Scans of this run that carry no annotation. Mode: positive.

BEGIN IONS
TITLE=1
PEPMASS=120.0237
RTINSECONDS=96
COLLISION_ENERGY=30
120.0239 999
102.0136 271
73.0840 284
END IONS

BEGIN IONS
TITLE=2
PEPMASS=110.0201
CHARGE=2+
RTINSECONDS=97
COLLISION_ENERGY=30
131.9744 169
113.9638 240
110.0202 85
99.5123 93
98.5121 255
89.5068 279
88.0043 168
87.5055 55
87.0041 999
77.9988 493
END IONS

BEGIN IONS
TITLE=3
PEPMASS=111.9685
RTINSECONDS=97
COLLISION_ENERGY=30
100.0121 28
98.0074 163
97.0097 320
90.0009 31
89.0021 444
88.0044 999
79.9969 23
78.9990 60
70.9419 39
42.0340 204
END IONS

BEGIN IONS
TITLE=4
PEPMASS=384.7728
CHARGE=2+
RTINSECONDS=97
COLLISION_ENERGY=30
709.2509 352
457.4007 401
334.7287 999
298.5523 358
284.6836 573
215.4468 348
141.4639 365
100.3159 402
END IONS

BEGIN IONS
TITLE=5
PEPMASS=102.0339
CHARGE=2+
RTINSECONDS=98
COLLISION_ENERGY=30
90.5258 74
88.0233 221
79.5199 39
79.0180 999
76.5153 31
70.0127 330
67.5100 172
59.0605 31
58.5047 115
56.9649 217
END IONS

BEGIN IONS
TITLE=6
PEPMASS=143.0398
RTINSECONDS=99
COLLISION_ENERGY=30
131.9743 54
125.0242 60
120.0238 999
118.9675 130
113.9638 340
102.0134 118
98.0604 70
97.9691 57
97.0078 72
78.9975 64
END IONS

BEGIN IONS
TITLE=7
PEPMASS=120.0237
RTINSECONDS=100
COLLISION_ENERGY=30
120.0237 999
74.9582 239
62.0434 224
59.0605 242
END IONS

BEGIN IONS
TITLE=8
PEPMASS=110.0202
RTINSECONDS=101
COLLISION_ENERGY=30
110.0202 75
107.0198 28
98.0146 35
97.0097 32
88.0043 168
87.0041 999
86.0066 34
77.9989 467
68.9935 26
42.0340 186
END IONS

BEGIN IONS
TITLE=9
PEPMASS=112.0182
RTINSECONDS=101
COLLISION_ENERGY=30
100.0120 51
98.0074 186
97.0096 329
90.0008 56
89.0020 576
88.0043 999
79.9969 46
78.9989 70
70.9420 49
42.0339 217
END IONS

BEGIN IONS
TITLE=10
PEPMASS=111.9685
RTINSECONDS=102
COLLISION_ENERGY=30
100.0120 39
98.0073 163
97.0097 312
90.0008 42
89.0020 471
88.0044 999
79.9968 35
78.9989 74
70.9418 42
42.0340 179
END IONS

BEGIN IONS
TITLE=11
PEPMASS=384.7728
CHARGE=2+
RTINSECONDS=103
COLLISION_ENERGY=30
746.1600 416
468.4505 308
458.3932 376
335.2324 460
334.7287 891
317.8606 336
285.1848 361
284.6859 999
217.0823 432
164.1188 395
END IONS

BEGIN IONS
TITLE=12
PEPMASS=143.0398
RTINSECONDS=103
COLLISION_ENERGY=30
125.0242 104
120.0238 999
118.9676 112
113.9638 435
102.0134 102
98.0605 91
97.9690 103
97.0076 93
78.9974 82
56.9425 87
END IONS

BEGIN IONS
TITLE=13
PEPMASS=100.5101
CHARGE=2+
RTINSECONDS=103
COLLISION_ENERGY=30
88.0233 351
79.0180 936
70.0129 279
67.5103 216
59.0604 999
58.7366 202
58.5051 227
56.9650 388
END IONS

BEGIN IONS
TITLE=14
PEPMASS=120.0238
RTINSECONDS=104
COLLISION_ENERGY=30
120.0239 999
113.1454 231
73.0841 289
50.0782 229
END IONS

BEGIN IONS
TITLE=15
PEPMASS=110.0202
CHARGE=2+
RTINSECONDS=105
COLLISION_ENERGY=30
131.9744 165
113.9638 241
110.0202 86
99.5123 91
98.5121 270
89.5068 262
88.0043 162
87.5054 53
87.0041 999
77.9988 462
END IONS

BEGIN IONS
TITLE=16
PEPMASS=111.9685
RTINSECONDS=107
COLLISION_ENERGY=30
100.0128 37
98.0073 157
97.0096 325
90.0008 33
89.0020 549
88.0043 999
79.9969 29
78.9991 57
70.9420 48
42.0339 208
END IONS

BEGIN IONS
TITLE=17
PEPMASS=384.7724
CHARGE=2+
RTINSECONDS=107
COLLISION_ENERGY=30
336.8317 496
334.7288 809
285.1843 466
284.6847 999
234.1783 565
193.1392 462
192.6471 458
149.1174 460
124.6894 459
98.0738 412
END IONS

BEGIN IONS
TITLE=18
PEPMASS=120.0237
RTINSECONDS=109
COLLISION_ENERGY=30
120.0240 999
102.0551 308
49.9738 271
END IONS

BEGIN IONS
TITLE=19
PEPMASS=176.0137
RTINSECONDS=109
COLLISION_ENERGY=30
135.9461 326
133.9272 328
114.9717 999
92.5594 303
68.8574 260
59.3313 254
46.8833 270
45.8528 293
40.4318 262
END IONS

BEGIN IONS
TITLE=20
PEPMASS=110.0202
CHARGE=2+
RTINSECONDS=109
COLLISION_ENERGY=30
131.9745 160
113.9639 231
110.0202 78
99.5124 80
98.5122 253
89.5068 259
88.0043 150
87.5054 53
87.0041 999
77.9989 474
END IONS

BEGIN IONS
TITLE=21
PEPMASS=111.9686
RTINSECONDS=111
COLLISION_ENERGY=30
100.0134 34
98.0074 144
97.0097 304
90.0008 54
89.0021 488
88.0044 999
79.9967 33
78.9990 72
70.9420 52
42.0340 192
END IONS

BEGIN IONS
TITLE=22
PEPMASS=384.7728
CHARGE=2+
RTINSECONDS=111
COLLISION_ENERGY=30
745.9769 383
573.3869 385
384.7747 510
335.2252 417
334.7284 999
285.1836 425
246.9312 411
184.1345 841
151.0561 335
88.1971 377
END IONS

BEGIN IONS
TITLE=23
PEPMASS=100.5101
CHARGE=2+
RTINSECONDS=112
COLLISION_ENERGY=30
148.5661 147
110.5172 151
88.0233 221
79.0181 999
72.0814 135
70.0127 140
67.5100 180
59.0605 723
51.2753 145
46.4762 142
END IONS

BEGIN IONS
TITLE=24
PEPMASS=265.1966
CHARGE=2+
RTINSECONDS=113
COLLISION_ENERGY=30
346.2249 686
238.3470 245
146.1178 349
144.1022 248
140.3059 237
130.7855 251
123.1171 532
102.0916 999
81.7260 221
END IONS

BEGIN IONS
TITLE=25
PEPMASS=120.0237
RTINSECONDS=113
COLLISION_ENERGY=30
120.0238 999
102.0128 324
73.8752 289
END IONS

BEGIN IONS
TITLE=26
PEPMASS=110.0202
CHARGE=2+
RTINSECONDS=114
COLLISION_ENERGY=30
131.9744 157
113.9639 240
110.0202 82
99.5124 84
98.5122 256
89.5068 263
88.0043 157
87.5054 57
87.0041 999
77.9989 477
END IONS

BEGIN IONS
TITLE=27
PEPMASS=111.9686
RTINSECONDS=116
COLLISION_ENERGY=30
100.0118 35
98.0073 147
97.0097 261
90.0010 29
89.0021 474
88.0044 999
79.9968 38
78.9991 65
70.9421 52
42.0340 183
END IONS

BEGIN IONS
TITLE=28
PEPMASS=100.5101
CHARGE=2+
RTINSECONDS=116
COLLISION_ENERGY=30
108.7836 151
96.2203 189
88.0232 192
86.7889 161
79.0181 757
60.0505 160
60.0447 185
59.0604 999
56.9649 195
END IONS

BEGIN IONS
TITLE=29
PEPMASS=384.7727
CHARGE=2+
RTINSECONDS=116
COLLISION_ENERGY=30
618.1288 605
335.2325 652
334.7289 924
284.6864 999
244.7115 613
234.1795 939
96.0127 519
END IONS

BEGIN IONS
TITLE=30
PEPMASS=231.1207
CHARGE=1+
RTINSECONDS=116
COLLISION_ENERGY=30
231.1209 999
174.1279 13
END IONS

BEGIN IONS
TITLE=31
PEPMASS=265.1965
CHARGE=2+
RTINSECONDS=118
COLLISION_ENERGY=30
468.3361 135
346.2224 822
302.1963 243
196.0376 129
172.1351 122
146.1182 500
123.1168 591
102.0916 999
81.0706 154
62.0603 252
END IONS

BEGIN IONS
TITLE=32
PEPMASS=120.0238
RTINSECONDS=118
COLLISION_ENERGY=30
120.0238 999
80.0662 295
END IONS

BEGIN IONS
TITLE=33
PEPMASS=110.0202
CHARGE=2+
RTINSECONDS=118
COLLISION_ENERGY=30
131.9745 164
113.9639 235
110.0203 76
99.5124 90
98.5122 250
89.5069 265
88.0043 149
87.5055 56
87.0042 999
77.9989 478
END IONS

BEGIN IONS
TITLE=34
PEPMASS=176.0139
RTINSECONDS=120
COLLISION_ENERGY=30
133.9283 286
114.9719 999
61.0778 261
END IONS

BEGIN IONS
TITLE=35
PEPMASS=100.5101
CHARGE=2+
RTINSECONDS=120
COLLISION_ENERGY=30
109.0241 176
88.0234 234
88.0042 205
79.0179 999
70.0128 276
68.8687 172
67.5103 272
59.0606 670
56.9649 215
55.0543 252
END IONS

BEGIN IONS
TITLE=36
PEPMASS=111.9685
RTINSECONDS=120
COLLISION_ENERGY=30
100.0127 35
98.0074 121
97.0097 280
90.0009 30
89.0021 469
88.0044 999
79.9967 40
78.9989 105
70.9421 59
42.0340 217
END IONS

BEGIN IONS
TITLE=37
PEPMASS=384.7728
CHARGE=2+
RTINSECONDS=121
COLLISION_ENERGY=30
684.1912 273
446.4225 256
392.4524 280
334.7302 999
313.2386 349
284.6822 577
234.1779 420
193.1392 280
165.2151 234
126.6801 257
END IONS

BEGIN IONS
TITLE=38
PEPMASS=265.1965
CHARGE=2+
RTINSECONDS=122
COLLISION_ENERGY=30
346.2238 720
328.6450 147
302.1964 271
265.1979 207
148.8513 136
146.1184 658
125.0916 132
123.1173 476
102.0918 999
62.0602 239
END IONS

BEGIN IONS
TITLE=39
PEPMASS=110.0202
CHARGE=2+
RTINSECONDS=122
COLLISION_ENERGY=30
131.9744 160
113.9638 234
110.0202 80
99.5123 78
98.5121 258
89.5068 260
88.0043 149
87.5053 57
87.0041 999
77.9988 476
END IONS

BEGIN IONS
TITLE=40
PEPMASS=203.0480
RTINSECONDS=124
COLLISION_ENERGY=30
157.0426 169
156.0391 999
118.0653 27
END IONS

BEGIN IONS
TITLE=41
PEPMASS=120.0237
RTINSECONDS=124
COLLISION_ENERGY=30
120.0242 999
95.1841 267
94.5623 271
77.6626 229
63.4463 305
57.8207 281
50.4989 275
END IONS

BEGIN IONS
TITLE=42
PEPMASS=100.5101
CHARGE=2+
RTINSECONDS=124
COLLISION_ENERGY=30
142.4236 187
89.0021 178
82.8666 145
79.0181 699
70.0128 549
67.5101 239
59.0606 999
48.4683 146
END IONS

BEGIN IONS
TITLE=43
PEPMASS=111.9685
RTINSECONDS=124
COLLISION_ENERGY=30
100.0115 48
98.0074 128
97.0097 278
90.0008 35
89.0020 437
88.0044 999
79.9967 50
78.9990 117
70.9419 56
42.0340 206
END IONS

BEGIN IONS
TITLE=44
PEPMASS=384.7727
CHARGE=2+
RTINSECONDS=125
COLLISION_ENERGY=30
467.3249 416
384.7728 396
334.7295 999
284.6853 709
234.1809 498
184.1335 603
130.7935 373
92.5439 427
81.0325 365
END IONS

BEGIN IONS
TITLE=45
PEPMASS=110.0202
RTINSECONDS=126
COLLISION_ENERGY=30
110.0201 66
107.0198 28
98.0145 36
97.0096 28
88.0042 152
87.0040 999
86.0065 33
77.9988 463
42.0339 175
END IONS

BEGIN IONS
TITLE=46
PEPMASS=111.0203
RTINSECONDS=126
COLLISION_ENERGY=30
98.0074 23
97.0097 110
96.0094 47
89.0020 89
88.0043 356
87.0042 999
78.9988 20
77.9988 355
42.0339 191
END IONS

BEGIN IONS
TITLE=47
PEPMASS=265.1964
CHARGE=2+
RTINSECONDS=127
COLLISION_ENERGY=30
367.7674 298
346.2233 808
302.1981 327
146.1181 763
123.1171 511
102.0916 999
91.0236 262
91.0090 255
81.0701 312
62.0526 261
END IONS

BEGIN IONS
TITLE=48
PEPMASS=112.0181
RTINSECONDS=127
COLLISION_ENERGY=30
100.0119 39
98.0073 173
97.0096 284
90.0008 49
89.0020 570
88.0043 999
79.9969 51
78.9990 76
70.9419 46
42.0339 173
END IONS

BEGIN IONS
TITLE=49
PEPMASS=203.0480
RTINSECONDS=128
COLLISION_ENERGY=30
157.0425 174
156.0391 999
118.0653 27
END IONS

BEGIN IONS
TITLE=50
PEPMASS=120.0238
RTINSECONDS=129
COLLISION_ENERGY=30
120.0242 999
73.0846 356
END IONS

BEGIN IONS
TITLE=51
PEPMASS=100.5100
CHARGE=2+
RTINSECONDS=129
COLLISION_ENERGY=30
131.5955 185
119.7810 211
88.0236 286
83.0501 230
79.0180 999
72.8352 176
70.0128 249
69.6280 180
59.0604 895
END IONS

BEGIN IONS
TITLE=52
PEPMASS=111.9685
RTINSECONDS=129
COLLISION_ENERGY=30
100.0123 36
98.0074 155
97.0097 335
90.0009 26
89.0021 437
88.0044 999
79.9968 25
78.9988 60
70.9420 50
42.0340 163
END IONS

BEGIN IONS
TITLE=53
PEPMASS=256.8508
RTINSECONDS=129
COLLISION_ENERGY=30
245.1498 393
143.1076 360
143.0942 999
END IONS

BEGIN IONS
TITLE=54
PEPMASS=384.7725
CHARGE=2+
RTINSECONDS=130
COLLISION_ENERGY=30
593.8996 473
339.3058 386
334.7296 999
284.6854 703
184.1342 523
102.0918 530
97.6845 377
92.4434 425
84.7558 450
81.7809 376
END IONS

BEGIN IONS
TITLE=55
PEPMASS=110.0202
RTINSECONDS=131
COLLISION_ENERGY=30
97.0097 35
96.0095 38
88.0044 124
87.0042 999
86.0065 34
77.9989 366
42.0340 174
END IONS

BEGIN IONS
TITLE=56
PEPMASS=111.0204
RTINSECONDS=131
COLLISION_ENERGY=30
98.0075 24
97.0097 113
96.0094 39
89.0020 87
88.0044 365
87.0042 999
78.9992 25
77.9989 329
42.0340 218
END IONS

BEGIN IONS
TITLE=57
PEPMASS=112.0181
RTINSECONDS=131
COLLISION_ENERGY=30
100.0126 48
98.0073 183
97.0096 320
90.0008 46
89.0020 565
88.0043 999
79.9971 32
78.9992 73
70.9420 51
42.0339 210
END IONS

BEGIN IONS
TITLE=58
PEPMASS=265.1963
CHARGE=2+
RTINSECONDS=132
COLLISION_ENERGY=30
357.3436 177
346.2222 310
272.9701 178
265.1979 212
221.3426 169
123.1166 309
102.0915 999
71.3458 161
62.5415 210
END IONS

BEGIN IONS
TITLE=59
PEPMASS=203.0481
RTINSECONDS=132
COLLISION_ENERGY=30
157.0427 177
156.0391 999
118.0650 31
END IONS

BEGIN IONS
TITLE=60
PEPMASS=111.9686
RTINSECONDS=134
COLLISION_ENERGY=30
100.0124 36
98.0073 129
97.0097 301
90.0008 27
89.0020 418
88.0044 999
79.9969 32
78.9989 71
70.9421 39
42.0339 205
END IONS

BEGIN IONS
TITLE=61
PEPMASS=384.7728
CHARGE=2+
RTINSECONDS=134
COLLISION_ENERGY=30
334.7278 999
278.7293 670
202.1076 561
154.5136 453
123.1168 535
102.0915 739
90.7668 430
85.2983 385
END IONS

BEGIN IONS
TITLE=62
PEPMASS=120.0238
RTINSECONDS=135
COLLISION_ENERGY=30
120.0236 999
101.9030 214
79.0246 219
75.9669 233
73.0847 257
END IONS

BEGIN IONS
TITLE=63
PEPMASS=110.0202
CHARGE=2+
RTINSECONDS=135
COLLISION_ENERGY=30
131.9745 105
113.9639 192
99.5124 50
98.5122 151
89.5069 89
88.0043 122
87.5056 58
87.0042 999
86.0066 39
77.9989 333
END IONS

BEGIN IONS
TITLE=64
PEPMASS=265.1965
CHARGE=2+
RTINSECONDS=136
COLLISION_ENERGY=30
394.8781 159
386.4619 161
346.2240 430
234.2950 159
182.1701 164
164.6097 214
123.1169 262
102.0916 999
68.2890 165
62.0603 352
END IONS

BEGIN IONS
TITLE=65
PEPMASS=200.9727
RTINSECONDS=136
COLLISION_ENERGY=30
156.0390 297
155.0457 118
154.0421 999
118.0651 28
END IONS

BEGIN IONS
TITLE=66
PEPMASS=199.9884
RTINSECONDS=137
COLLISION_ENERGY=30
155.0459 61
154.0422 999
118.0653 22
114.9718 24
74.0965 28
END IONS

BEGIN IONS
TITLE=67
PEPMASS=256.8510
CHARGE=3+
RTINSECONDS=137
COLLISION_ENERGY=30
607.2637 805
430.7451 666
325.4455 636
228.8182 626
202.1088 787
193.1380 999
102.0920 670
95.9187 696
81.0702 749
END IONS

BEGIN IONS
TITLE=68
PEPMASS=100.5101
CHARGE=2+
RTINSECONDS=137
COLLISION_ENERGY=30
149.8022 191
79.0180 999
72.0448 262
70.0126 261
59.0606 842
56.9651 202
55.0541 201
END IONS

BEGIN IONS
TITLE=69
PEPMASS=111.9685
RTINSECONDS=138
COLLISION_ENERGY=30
111.9688 21
100.0125 30
98.0075 136
97.0097 311
90.0010 34
89.0021 478
88.0044 999
78.9990 50
70.9420 42
42.0340 195
END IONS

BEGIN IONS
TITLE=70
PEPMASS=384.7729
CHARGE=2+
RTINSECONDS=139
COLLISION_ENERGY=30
444.2686 414
335.2311 567
334.7286 999
316.0287 371
284.6860 449
200.4762 408
184.1705 494
167.8097 421
102.0920 797
81.0702 384
END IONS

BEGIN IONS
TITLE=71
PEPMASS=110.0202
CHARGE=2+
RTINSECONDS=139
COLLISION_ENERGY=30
131.9745 98
113.9639 194
99.5124 50
98.5122 147
96.0095 38
89.5069 94
88.0044 117
87.5055 53
87.0042 999
77.9989 359
END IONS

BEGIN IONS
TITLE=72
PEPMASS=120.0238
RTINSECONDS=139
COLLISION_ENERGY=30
120.0241 999
78.9305 248
76.9844 273
END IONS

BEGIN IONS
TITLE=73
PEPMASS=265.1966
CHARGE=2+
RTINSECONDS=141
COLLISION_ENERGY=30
346.2212 578
265.1979 249
185.7370 239
164.6098 388
102.0914 999
94.0717 216
74.9333 197
62.0602 351
END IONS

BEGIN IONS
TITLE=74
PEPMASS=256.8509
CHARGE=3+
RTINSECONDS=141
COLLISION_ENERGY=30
302.1985 575
233.0256 419
206.4741 444
202.1089 628
143.0945 999
123.1173 981
113.2412 430
102.0921 805
87.3589 416
85.0644 455
END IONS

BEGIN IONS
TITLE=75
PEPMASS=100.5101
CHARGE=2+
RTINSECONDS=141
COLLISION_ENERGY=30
168.3831 165
162.0440 153
88.0233 235
83.0131 173
79.0180 999
70.0130 447
67.5102 222
59.0606 694
56.9648 177
END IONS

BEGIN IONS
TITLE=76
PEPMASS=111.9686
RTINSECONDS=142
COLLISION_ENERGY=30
100.0128 31
98.0074 118
97.0097 276
90.0010 41
89.0020 453
88.0043 999
79.9971 29
78.9990 74
70.9419 48
42.0340 196
END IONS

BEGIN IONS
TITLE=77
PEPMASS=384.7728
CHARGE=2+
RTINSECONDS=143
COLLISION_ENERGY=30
335.2335 385
334.7298 494
234.1792 469
102.0916 999
END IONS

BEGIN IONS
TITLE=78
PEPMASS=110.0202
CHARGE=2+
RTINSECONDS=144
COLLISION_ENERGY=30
131.9745 155
113.9639 228
110.0202 74
99.5124 75
98.5122 251
89.5068 251
88.0043 139
87.5054 52
87.0041 999
77.9989 450
END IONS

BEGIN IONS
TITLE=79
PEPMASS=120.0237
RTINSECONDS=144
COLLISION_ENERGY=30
120.0239 999
100.8894 190
94.9445 273
73.0844 211
68.0336 204
END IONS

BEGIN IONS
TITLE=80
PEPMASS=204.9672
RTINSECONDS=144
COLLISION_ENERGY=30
149.0235 999
124.8053 181
114.9716 201
94.0049 163
50.5820 159
50.5060 167
END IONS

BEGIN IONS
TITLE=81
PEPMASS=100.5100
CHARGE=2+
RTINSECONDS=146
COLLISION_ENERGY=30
167.8187 187
88.0236 314
88.0048 236
79.0180 999
70.0128 222
60.8669 181
59.0606 900
56.9651 234
55.0545 191
55.0178 185
END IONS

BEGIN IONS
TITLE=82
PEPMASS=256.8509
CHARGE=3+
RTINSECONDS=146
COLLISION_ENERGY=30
699.8679 313
264.3337 317
202.1086 999
200.5468 324
193.1395 689
143.0945 702
123.1173 692
102.0917 726
89.4454 296
83.4602 315
END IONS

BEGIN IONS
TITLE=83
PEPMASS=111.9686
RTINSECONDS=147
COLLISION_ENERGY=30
100.0122 26
98.0074 127
97.0097 319
90.0010 35
89.0020 490
88.0043 999
79.9972 35
78.9989 71
70.9418 47
42.0340 173
END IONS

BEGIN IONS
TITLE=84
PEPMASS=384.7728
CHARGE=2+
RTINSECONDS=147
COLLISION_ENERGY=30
585.3734 348
485.2906 255
334.7284 482
284.1864 378
234.6816 373
234.1783 329
202.1082 322
184.1697 254
184.1339 263
102.0913 999
END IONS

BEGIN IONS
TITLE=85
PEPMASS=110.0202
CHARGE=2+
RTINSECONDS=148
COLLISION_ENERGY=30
131.9744 158
113.9638 226
110.0202 76
99.5123 74
98.5121 259
89.5068 254
88.0043 132
87.5053 56
87.0041 999
77.9988 453
END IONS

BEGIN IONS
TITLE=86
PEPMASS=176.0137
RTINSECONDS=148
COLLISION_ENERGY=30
151.9382 346
114.9718 999
109.8074 296
89.3418 295
61.0442 259
55.8672 276
END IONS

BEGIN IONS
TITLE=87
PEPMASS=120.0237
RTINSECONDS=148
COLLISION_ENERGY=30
120.0244 999
111.0662 181
91.9521 196
44.0435 184
43.0384 212
END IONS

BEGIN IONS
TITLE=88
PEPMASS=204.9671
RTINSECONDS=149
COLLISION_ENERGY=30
149.0235 999
93.7655 180
93.4764 182
END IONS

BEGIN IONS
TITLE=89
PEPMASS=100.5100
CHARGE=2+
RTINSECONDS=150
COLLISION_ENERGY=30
114.1917 179
88.0232 200
83.0131 208
79.0177 943
70.0127 266
62.6409 177
59.0605 999
58.3568 191
47.7445 177
END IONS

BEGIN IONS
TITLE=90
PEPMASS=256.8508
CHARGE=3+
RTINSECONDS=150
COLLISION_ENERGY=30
345.2388 324
302.1963 691
202.1080 759
193.1381 351
149.5290 275
145.0277 254
143.0950 521
123.1171 756
102.0917 999
81.0700 383
END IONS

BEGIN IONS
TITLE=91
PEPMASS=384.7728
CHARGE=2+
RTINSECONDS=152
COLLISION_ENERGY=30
585.3737 344
485.2878 222
384.7764 199
334.7268 241
284.1863 220
234.1779 255
202.1081 201
184.1703 245
102.0915 999
81.0701 235
END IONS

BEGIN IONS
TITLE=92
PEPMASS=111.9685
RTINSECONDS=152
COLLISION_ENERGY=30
100.0118 39
98.0074 179
97.0096 321
90.0006 42
89.0020 505
88.0044 999
79.9972 26
78.9990 63
70.9419 48
42.0340 198
END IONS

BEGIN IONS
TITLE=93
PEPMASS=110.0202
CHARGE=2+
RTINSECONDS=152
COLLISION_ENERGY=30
131.9744 160
113.9638 227
110.0202 72
99.5123 77
98.5121 242
89.5068 241
88.0043 132
87.5054 57
87.0041 999
77.9988 460
END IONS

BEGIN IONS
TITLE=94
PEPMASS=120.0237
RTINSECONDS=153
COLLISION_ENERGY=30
120.0237 999
53.1347 202
50.4348 249
END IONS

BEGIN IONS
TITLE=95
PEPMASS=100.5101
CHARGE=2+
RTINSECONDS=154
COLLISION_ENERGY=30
141.1012 194
88.0232 337
88.0041 240
83.0125 217
79.0180 999
70.0128 232
65.2251 209
59.0605 760
54.7162 183
49.2990 213
END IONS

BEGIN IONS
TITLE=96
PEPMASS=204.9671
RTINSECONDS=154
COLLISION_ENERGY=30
162.2211 259
149.0238 999
121.1917 171
119.2949 164
115.6602 166
64.0604 164
END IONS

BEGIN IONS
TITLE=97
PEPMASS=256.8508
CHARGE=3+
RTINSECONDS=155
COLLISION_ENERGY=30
345.2398 285
302.1969 704
245.1497 232
202.1082 710
193.1392 598
145.0504 230
143.0949 539
123.1171 870
102.0915 999
85.0652 294
END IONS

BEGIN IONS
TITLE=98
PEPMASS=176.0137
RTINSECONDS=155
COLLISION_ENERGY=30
133.9289 325
130.1444 297
114.9717 999
83.4744 304
55.5647 345
END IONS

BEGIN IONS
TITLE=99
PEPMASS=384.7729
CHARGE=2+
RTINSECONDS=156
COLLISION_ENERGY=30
585.3776 305
485.2859 258
384.7743 297
335.2314 254
334.7316 204
284.1856 266
234.1799 275
202.1069 302
123.1172 352
102.0915 999
END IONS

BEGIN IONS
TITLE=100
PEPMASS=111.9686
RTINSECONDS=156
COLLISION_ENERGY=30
100.0125 26
98.0074 162
97.0097 304
90.0010 35
89.0020 461
88.0043 999
79.9968 36
78.9989 80
70.9421 53
42.0340 218
END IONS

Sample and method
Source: Chryseobacterium timonianum
Mass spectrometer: Thermo Orbitrap Exploris 120
Material: sterilized milk culture
Method: positive ion mode
Group: psychrophile
Strain: isolate G5
Treatment: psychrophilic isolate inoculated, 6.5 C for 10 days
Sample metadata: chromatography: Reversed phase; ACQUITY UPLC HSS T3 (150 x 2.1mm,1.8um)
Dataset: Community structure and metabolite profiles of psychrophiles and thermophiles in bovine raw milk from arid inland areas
